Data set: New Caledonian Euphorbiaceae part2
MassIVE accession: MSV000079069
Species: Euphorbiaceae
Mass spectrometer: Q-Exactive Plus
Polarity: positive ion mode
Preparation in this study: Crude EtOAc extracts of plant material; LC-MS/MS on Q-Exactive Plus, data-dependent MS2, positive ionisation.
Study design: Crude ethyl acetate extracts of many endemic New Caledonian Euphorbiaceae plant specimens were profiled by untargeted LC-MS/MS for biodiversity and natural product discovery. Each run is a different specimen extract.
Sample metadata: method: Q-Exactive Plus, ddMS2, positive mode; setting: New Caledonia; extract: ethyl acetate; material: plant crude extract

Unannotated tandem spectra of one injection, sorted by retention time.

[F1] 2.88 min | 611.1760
114.0915   3
119.0489   4
147.0438   100
148.0468   6
163.0386   9
167.0334   6
179.0330   6
189.0539   8
209.0441   17
233.0438   4
275.0545   4
303.0845   4
309.0750   20
337.0706   16
355.0804   4

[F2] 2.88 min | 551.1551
109.0286   2
114.0915   2
119.0494   3
121.0284   100
147.0438   52
167.0341   3
179.0338   20
191.0345   3
197.0446   4
205.0493   25
219.0650   9
229.0495   2
231.0283   7
233.0441   78
234.0483   3
247.0591   22
257.0450   7
275.0546   91
276.0575   4
287.0913   8
293.0642   2
311.0908   11
325.1078   2
353.0988   3
395.1148   3
419.2025   2

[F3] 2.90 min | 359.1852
87.0443   4
95.0862   3
105.0705   4
114.0916   4
121.0645   6
131.0488   15
133.0647   16
135.0803   4
137.0597   100
138.0677   5
151.0752   4
163.0756   40
175.0749   15
189.0903   7
199.0524   6
211.0154   3
253.0851   6
283.0971   4
299.1257   5
309.1476   36
313.1065   6
313.1458   3

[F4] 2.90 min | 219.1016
69.0705   5
81.0704   7
95.0859   7
105.0704   7
107.0860   7
119.0860   8
121.1014   5
129.0698   13
131.0856   32
134.9564   11
141.0697   15
143.0859   5
145.1011   39
150.9510   7
157.0109   9
157.0648   19
158.0726   9
159.0065   13
159.0805   32
159.1168   19
161.0963   7
161.1323   8
169.0647   16
170.0719   6
173.1326   8
174.0675   47
175.0753   13
186.0677   12
189.0910   100
190.0949   10
191.1075   7
192.9621   9
201.0911   44
201.1272   5
201.1644   10
219.1016   45

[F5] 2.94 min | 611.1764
114.0917   8
119.0496   3
147.0440   100
148.0475   7
163.0390   4
167.0338   8
179.0337   3
189.0543   6
209.0450   14
233.0442   3
303.0857   2
309.0754   16
337.0711   14

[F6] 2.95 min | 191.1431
61.0112   6
67.0548   10
69.0339   4
69.0704   7
71.0497   20
79.0546   4
81.0702   9
83.0858   4
85.0654   11
91.0548   5
93.0703   11
95.0495   11
95.0859   13
97.0651   8
105.0701   17
105.9633   6
107.0857   50
109.0649   11
109.1013   71
119.0857   10
121.0649   11
121.1013   42
123.0805   15
131.0855   40
133.1012   30
135.0804   51
135.1166   6
145.1010   11
147.1166   23
149.0959   12
149.1324   17
150.9509   5
158.1087   8
173.1323   50
174.1364   5
191.1428   100

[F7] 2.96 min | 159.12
55.9351   74
70.9584   5
72.9376   12
73.9455   7
76.9335   6
78.9974   5
88.9688   13
89.9402   7
90.9481   16
97.0079   8
105.0703   3
105.9350   4
106.9922   18
107.9506   15
107.9954   2
113.9638   7
114.9716   10
117.0700   3
117.9349   8
117.9596   16
119.0857   3
125.0025   19
125.9610   9
126.0061   3
128.9508   93
129.9524   3
131.0854   6
135.9452   47
135.9682   2
144.0932   9
146.9612   27
153.9557   16
159.1167   100

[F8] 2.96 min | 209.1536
57.0706   6
69.0704   4
71.0497   5
81.0704   5
83.0495   4
93.0702   5
95.0494   5
95.0859   9
107.0857   11
109.0650   100
109.1014   9
110.0687   5
111.0804   3
121.1012   10
123.0804   13
125.0961   3
131.0859   6
133.1013   9
135.0804   22
139.1116   3
149.0960   6
149.1322   8
151.1116   28
153.0909   6
163.1479   4
165.1274   4
167.9539   3
168.9170   3
173.1323   11
185.9280   8
185.9666   3
186.9268   7
191.1429   31
192.1459   3
203.9381   16
209.1534   11

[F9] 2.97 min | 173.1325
57.0705   1
81.0702   2
89.9401   1
98.0966   2
105.0701   3
117.0700   2
119.0855   4
122.0193   2
128.9509   1
131.0855   53
131.9295   1
132.0887   2
143.0852   1
144.0936   3
145.0650   1
145.1011   13
148.9771   2
149.9401   2
150.0138   2
158.1089   13
163.0500   1
173.1323   100

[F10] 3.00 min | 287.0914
55.0550   3
63.8874   6
97.1017   3
107.0497   2
119.0491   3
147.0441   62
148.0473   3
167.0339   100
168.0372   5
185.0443   8
195.0913   5
287.0911   30

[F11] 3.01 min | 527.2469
147.0444   1
275.0738   1
335.0950   2
347.2559   2
395.2041   10
396.2060   1
527.2464   100

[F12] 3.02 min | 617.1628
63.9596   42
63.9633   10
121.0287   5
143.0314   38
147.0441   25
179.0336   55
187.0366   15
191.0332   5
193.0493   5
197.0450   7
209.0437   4
213.0161   29
219.0657   4
231.0272   13
233.0434   6
245.0434   15
261.0367   4
263.0554   31
275.0547   18
285.0371   6
293.0650   13
297.0336   4
311.0883   20
315.0460   30
321.0733   6
333.0577   50
351.0679   52
375.0851   4
381.0935   5
435.1028   12
453.1144   52
454.1189   6
471.1261   22
497.1049   100
498.1107   11
617.1614   14

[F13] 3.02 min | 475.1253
119.0493   6
145.0648   4
147.0439   100
148.0473   6
167.0338   14
179.0337   15
191.0337   5
193.0495   3
197.0442   2
205.0492   2
209.0442   26
233.0442   5
275.0541   3
281.0804   11
309.0754   36
310.0787   5
323.0912   4
337.0703   13

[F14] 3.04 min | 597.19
119.0494   5
120.0528   2
147.0441   100
148.0474   41
149.0495   5
167.0338   8
168.0371   3
179.0338   6
180.0376   3
189.0545   8
190.0583   5
191.0341   3
209.0444   13
210.0479   6
233.0445   4
234.0481   3
275.0551   2
287.0912   4
288.0944   5
309.0755   13
310.0789   16
311.0826   4
337.0703   10
338.0739   14
339.0758   4
356.0848   3

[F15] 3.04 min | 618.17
143.0314   48
147.0440   50
179.0339   70
187.0368   13
191.0341   9
197.0448   16
209.0444   10
213.0158   32
214.0195   8
219.0652   11
231.0264   16
233.0448   11
245.0449   17
247.0606   6
261.0374   6
263.0550   51
264.0575   12
275.0548   33
293.0656   15
297.0374   6
311.0874   32
315.0474   42
316.0515   9
333.0567   72
334.0595   16
351.0672   47
352.0721   10
381.0952   11
435.1032   14
436.1087   5
453.1153   63
454.1173   21
471.1269   22
472.1276   10
497.1054   100
498.1085   40

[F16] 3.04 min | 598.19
119.0494   6
147.0440   100
148.0474   52
149.0494   16
167.0339   8
168.0370   4
179.0337   5
180.0371   3
189.0547   7
190.0581   4
191.0338   2
191.0601   2
209.0443   12
210.0478   8
211.0496   4
233.0444   4
234.0477   2
287.0909   3
288.0947   3
289.0970   3
309.0755   10
310.0789   13
311.0810   13
312.0885   3
337.0703   7
338.0737   10
339.0762   13
356.0853   2
357.0870   2
459.1324   2

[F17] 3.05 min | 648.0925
119.0495   8
147.0440   100
148.0469   6
209.0454   4
250.9621   5
259.9761   5
266.9586   22
303.9658   3
307.9610   22
321.9759   7
333.9765   3
366.0171   4
369.0067   3
371.0215   2
382.0121   7
383.0198   8
386.0085   3
394.9839   4
400.0243   6
401.0291   4

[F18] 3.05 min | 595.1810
63.9490   4
119.0493   4
147.0441   100
148.0475   5
167.0341   6
179.0340   5
189.0545   5
191.0337   4
209.0444   13
233.0443   4
275.0544   2
281.0802   2
287.0912   5
309.0754   19
310.0782   2
337.0706   17
355.0813   4

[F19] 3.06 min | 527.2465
63.9605   6
89.0602   2
119.0495   3
147.0440   12
250.9643   2
266.9585   8
284.9680   1
307.9611   1
335.0954   2
395.2033   9
396.2077   1
527.2460   100

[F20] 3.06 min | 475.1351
119.0493   6
145.0647   3
147.0440   100
148.0472   5
167.0338   12
179.0338   12
191.0337   5
209.0443   24
233.0442   4
275.0544   2
281.0806   9
309.0755   34
310.0789   5
337.0703   13

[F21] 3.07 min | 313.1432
93.0703   3
103.0547   7
105.0703   7
107.0496   5
121.0650   27
123.0443   100
124.0476   3
131.0493   25
133.0649   75
134.0682   3
137.0598   69
138.0630   2
145.0650   13
149.0598   93
150.0630   5
151.0758   6
157.0647   4
159.0805   4
161.0599   3
163.0753   17
171.0807   4
173.0593   2
175.0753   4
177.0910   3
189.0907   4
193.0136   5
203.1065   2
211.0239   3
235.1114   2
281.1168   2

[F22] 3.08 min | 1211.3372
143.0315   5
147.0439   12
179.0334   3
213.0153   4
263.0547   5
275.0544   3
293.0662   3
311.0930   8
315.0472   6
333.0581   9
351.0677   8
435.1034   6
453.1153   30
454.1195   3
466.1032   2
471.1252   14
479.0953   2
497.1057   100
498.1092   11
599.1526   6
617.1627   64
618.1661   9

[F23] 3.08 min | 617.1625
143.0316   18
147.0440   15
179.0337   15
213.0164   10
231.0274   2
247.0599   2
263.0549   10
275.0553   7
311.0877   11
315.0482   17
333.0583   21
351.0673   15
377.0632   2
435.1021   4
453.1167   23
457.9610   2
471.1245   10
497.1058   100
498.1086   15
617.1570   11

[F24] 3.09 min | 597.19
119.0494   5
147.0440   100
148.0474   42
149.0495   4
167.0339   5
168.0377   2
179.0337   4
189.0544   4
191.0335   4
209.0443   10
210.0478   6
233.0443   3
234.0480   2
287.0909   3
288.0943   3
309.0753   8
310.0789   11
311.0832   3
337.0703   7
338.0735   9
339.0771   2
356.0844   3

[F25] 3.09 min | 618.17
143.0316   19
147.0440   19
179.0337   17
193.0494   5
213.0155   13
231.0268   5
245.0438   2
247.0601   2
263.0547   7
275.0550   6
293.0655   5
311.0876   10
315.0482   15
333.0564   17
334.0612   5
351.0684   21
352.0712   5
435.1057   5
453.1165   21
454.1192   8
471.1268   10
472.1301   4
497.1054   100
498.1085   40
499.1101   4
618.1617   6

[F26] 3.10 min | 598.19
119.0494   5
120.0527   2
147.0440   100
148.0474   52
149.0496   18
167.0338   5
168.0370   2
179.0340   4
189.0545   4
190.0577   2
209.0445   11
210.0478   8
211.0494   4
233.0445   3
234.0480   2
287.0912   2
288.0945   3
309.0753   6
310.0789   8
311.0812   9
337.0702   5
338.0739   7
339.0765   8
356.0840   2
357.0868   3

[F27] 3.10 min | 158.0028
55.9351   26
72.9377   4
73.9455   2
74.9381   4
78.9976   19
88.9688   4
89.9403   2
90.9481   5
97.0080   31
106.9923   100
107.9506   5
114.9718   3
115.9643   10
116.0051   2
117.9351   3
117.9597   6
125.0027   100
125.9611   3
128.9509   32
135.9453   16
146.9613   9
153.9559   5

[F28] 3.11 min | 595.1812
119.0492   4
147.0439   100
148.0474   3
167.0334   4
179.0339   4
189.0544   5
191.0342   3
209.0442   11
233.0435   4
287.0908   3
309.0754   14
337.0703   12
355.0797   4

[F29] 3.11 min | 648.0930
119.0497   6
147.0439   100
148.0473   4
209.0441   3
250.9625   4
259.9760   3
266.9583   21
303.9660   5
307.9614   13
321.9754   3
366.0180   4
382.0128   3
383.0206   7
401.0284   2
412.9940   2

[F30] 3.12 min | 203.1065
79.0549   3
81.0703   6
84.9602   35
91.0545   3
93.0703   5
95.0859   11
102.9708   2
105.0701   7
107.0858   7
109.1015   6
115.0545   2
119.0856   10
121.1012   7
123.1171   2
128.0619   15
133.1010   11
143.0854   63
144.0891   5
145.1012   8
147.0800   2
147.1167   15
157.1010   2
160.0516   5
160.0887   2
161.1322   6
162.9737   7
171.0804   75
172.0857   7
174.0675   32
175.0754   41
175.1114   6
176.0804   2
180.9836   9
185.1322   2
188.0832   43
203.1067   100

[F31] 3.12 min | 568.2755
64.0723   66
64.0762   31
85.0294   7
89.0601   15
98.0052   7
147.0437   9
155.8496   7
171.0797   8
189.0910   35
201.0909   62
203.1066   94
215.1051   7
233.1173   100
389.2314   54

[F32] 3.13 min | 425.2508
72.9607   2
81.0707   2
95.0859   2
114.0914   3
143.9962   2
378.3271   2
425.2505   100

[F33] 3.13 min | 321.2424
63.9433   9
69.0705   3
79.0547   2
81.0704   7
83.0860   2
91.0545   3
93.0701   7
95.0859   9
105.0701   7
107.0857   12
109.1015   9
119.0856   9
121.1013   14
123.1170   9
125.0962   3
133.1013   5
135.1168   19
137.0960   43
145.1011   3
147.1168   23
151.1117   100
152.1149   6
159.1170   3
165.1272   9
177.1270   2
199.1482   3
201.1637   3
215.1792   4
227.1798   3
255.2103   2
267.2109   3
273.2216   5
285.2208   3
303.2314   3
321.2421   7

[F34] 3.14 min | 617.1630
57.9079   4
79.0976   5
93.0699   5
143.0308   8
147.0434   8
179.0335   11
181.0481   5
213.0154   11
275.0533   7
315.0481   7
333.0574   8
351.0676   28
435.1102   6
439.3322   6
453.1129   28
454.1182   6
471.1265   7
497.1039   100
498.1071   13
514.0762   5

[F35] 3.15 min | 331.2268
69.0705   17
81.0702   13
85.0651   12
93.0702   11
95.0859   9
97.0651   31
105.0699   6
107.0857   12
111.0805   5
119.0856   29
121.1011   23
123.0807   10
129.0916   16
133.1011   38
145.1013   27
147.1168   19
157.1011   45
159.1167   21
169.1009   12
171.1166   61
175.1110   21
183.1163   19
185.1324   100
195.1165   13
197.1326   20
207.1166   11
221.1317   21
222.1389   11
223.1482   13
235.1478   12
237.1633   25
248.1559   11
263.1793   33
268.1819   15
281.1896   33
313.2157   9

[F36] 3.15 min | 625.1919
145.0284   22
147.0436   9
167.0340   6
177.0545   100
178.0579   5
179.0335   4
189.0541   2
209.0447   9
219.0646   7
233.0437   5
287.0899   6
339.0854   13
367.0811   19
385.0883   3

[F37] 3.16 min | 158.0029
55.9351   26
72.9376   4
73.9455   2
74.9381   4
78.9975   19
88.9688   4
90.9480   6
97.0079   32
106.9922   99
107.9506   5
114.9717   4
115.9642   10
116.0053   2
117.9347   2
117.9596   5
125.0025   100
125.9609   2
128.9507   31
135.9452   16
146.9612   9
153.9557   5

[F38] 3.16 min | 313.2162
69.0705   11
81.0703   13
93.0705   11
95.0859   15
97.0651   11
105.0701   10
107.0857   16
109.1015   10
119.0856   65
131.0854   10
133.1011   33
143.0856   14
145.1010   100
147.1165   13
157.1011   39
159.1167   25
169.1010   17
171.1165   45
183.1166   23
185.1323   30
195.1168   17
197.1325   20
207.1168   16
208.1242   10
209.1322   18
211.1479   10
221.1323   23
223.1478   55
235.1477   19
237.1635   29
239.1787   13
248.1557   10
250.1719   13
263.1788   35
281.1895   14
313.2168   10

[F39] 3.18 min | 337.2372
67.0547   6
69.0704   5
81.0702   14
93.0704   13
95.0860   17
105.0701   15
107.0858   28
109.1013   15
119.0856   12
121.1014   35
123.0807   8
123.1171   10
131.0858   5
133.1013   12
135.0804   100
135.1167   21
137.0959   13
137.1321   5
145.1010   7
147.1169   21
149.0958   38
149.1325   11
151.1119   8
161.0957   6
161.1328   15
163.1119   6
165.1272   6
167.1068   6
175.1118   9
179.1431   6
199.1480   3
271.2049   9
283.2060   9
301.2157   5
319.2266   12
337.2357   9

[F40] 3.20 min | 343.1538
81.0702   5
93.0703   5
95.0861   3
103.0541   8
109.0650   2
109.1014   2
119.0492   5
121.0646   10
123.0439   5
123.0807   2
131.0491   39
133.0646   21
135.0804   5
137.0596   100
138.0631   2
145.0648   2
147.0438   29
149.0228   2
149.0596   44
151.0754   21
153.0545   41
157.0646   2
161.0594   5
163.0751   55
167.0702   7
175.0742   4
179.0701   29
187.0751   4
189.0905   3
193.0490   9
233.0962   3
251.1062   2
279.1011   2
311.1274   2
